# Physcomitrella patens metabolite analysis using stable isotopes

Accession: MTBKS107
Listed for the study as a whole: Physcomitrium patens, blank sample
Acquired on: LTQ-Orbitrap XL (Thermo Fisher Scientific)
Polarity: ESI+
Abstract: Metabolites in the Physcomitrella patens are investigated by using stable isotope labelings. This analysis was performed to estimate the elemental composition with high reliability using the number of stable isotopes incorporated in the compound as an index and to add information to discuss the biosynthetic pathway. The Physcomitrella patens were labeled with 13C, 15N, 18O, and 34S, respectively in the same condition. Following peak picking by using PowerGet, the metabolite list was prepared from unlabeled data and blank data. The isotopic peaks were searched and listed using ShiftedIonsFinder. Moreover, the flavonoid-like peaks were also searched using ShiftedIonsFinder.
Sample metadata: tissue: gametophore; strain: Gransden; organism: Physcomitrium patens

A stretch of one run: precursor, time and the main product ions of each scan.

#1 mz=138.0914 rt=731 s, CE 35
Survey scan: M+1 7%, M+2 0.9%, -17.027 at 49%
s [over 25%]	121.087

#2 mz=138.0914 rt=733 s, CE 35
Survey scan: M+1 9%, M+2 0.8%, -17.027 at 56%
s [over 25%]	121.160

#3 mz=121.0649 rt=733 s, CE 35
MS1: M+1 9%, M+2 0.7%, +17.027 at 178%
s [over 25%]	93.122
m [5 to 25%]	91.183 103.114

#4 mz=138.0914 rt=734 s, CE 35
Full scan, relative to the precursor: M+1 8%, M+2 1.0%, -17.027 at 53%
s [over 25%]	121.149
w [up to 5%]	122.172

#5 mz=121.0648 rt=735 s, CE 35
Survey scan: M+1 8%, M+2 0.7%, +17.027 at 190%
s [over 25%]	93.133
m [5 to 25%]	91.149 103.149
w [up to 5%]	77.147 79.172

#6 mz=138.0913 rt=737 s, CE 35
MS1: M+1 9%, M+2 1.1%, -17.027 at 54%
s [over 25%]	121.121
w [up to 5%]	122.153

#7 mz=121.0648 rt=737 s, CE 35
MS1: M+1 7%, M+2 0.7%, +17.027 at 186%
s [over 25%]	103.129
w [up to 5%]	57.063 89.114 94.014 105.063 112.121

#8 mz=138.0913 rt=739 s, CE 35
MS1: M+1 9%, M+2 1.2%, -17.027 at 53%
s [over 25%]	121.119
w [up to 5%]	122.097

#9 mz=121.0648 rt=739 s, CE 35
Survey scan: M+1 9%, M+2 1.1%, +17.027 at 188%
s [over 25%]	93.113
m [5 to 25%]	91.100 103.099
w [up to 5%]	77.151

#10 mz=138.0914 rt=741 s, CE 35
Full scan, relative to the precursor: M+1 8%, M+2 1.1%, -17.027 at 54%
s [over 25%]	121.125

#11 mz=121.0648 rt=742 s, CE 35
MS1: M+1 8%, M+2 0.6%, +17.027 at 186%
s [over 25%]	93.130
m [5 to 25%]	91.223 103.120
w [up to 5%]	77.182

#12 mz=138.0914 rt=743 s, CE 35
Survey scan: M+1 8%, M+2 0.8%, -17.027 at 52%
s [over 25%]	121.115

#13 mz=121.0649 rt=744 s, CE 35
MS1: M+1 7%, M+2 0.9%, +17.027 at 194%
s [over 25%]	93.112
m [5 to 25%]	91.123 103.171
w [up to 5%]	77.237 79.150

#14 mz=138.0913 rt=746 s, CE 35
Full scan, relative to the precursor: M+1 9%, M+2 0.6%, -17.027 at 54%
s [over 25%]	121.086

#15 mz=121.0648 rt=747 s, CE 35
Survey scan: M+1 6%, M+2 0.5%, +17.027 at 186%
s [over 25%]	93.128
m [5 to 25%]	91.198 103.098
w [up to 5%]	77.168 79.207 100.402 111.924

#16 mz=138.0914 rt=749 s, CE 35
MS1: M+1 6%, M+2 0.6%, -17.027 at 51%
s [over 25%]	121.123

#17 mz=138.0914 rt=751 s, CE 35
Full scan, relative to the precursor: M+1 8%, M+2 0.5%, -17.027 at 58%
s [over 25%]	121.070

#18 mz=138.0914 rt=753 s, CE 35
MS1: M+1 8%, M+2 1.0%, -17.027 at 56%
s [over 25%]	121.153

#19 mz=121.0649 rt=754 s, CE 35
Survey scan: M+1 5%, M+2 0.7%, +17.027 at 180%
s [over 25%]	93.115
m [5 to 25%]	91.079 103.125

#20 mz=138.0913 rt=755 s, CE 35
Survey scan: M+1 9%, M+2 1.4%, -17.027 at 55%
s [over 25%]	121.138

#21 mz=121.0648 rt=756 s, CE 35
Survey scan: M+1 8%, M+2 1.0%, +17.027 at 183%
s [over 25%]	93.112
m [5 to 25%]	91.134 103.112
w [up to 5%]	77.186 93.734

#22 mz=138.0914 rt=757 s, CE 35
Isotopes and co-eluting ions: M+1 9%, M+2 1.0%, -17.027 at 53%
s [over 25%]	121.125
w [up to 5%]	122.190

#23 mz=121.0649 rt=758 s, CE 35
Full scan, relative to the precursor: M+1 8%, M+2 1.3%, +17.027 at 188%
s [over 25%]	93.131
m [5 to 25%]	91.214 103.167
w [up to 5%]	77.227

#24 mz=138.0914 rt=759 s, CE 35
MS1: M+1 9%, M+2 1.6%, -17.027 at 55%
s [over 25%]	121.096

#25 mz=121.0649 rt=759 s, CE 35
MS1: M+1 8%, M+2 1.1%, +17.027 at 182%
s [over 25%]	93.139
m [5 to 25%]	91.160 103.084
w [up to 5%]	77.172

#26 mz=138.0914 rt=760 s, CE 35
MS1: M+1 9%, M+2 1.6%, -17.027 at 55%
s [over 25%]	122.121
m [5 to 25%]	121.300
w [up to 5%]	111.169

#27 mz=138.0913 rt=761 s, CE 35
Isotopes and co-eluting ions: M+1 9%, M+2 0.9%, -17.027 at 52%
s [over 25%]	121.132
w [up to 5%]	122.146

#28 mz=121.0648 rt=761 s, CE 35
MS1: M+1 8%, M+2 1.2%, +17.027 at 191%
s [over 25%]	93.125
m [5 to 25%]	91.180 103.155
w [up to 5%]	77.165

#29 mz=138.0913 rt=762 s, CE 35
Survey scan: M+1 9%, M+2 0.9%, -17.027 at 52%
s [over 25%]	122.123
m [5 to 25%]	121.279
w [up to 5%]	99.112 111.185

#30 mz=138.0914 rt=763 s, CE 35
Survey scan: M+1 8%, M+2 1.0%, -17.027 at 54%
s [over 25%]	122.084
m [5 to 25%]	99.117 118.031 119.092
w [up to 5%]	78.988 82.003 116.935 126.041
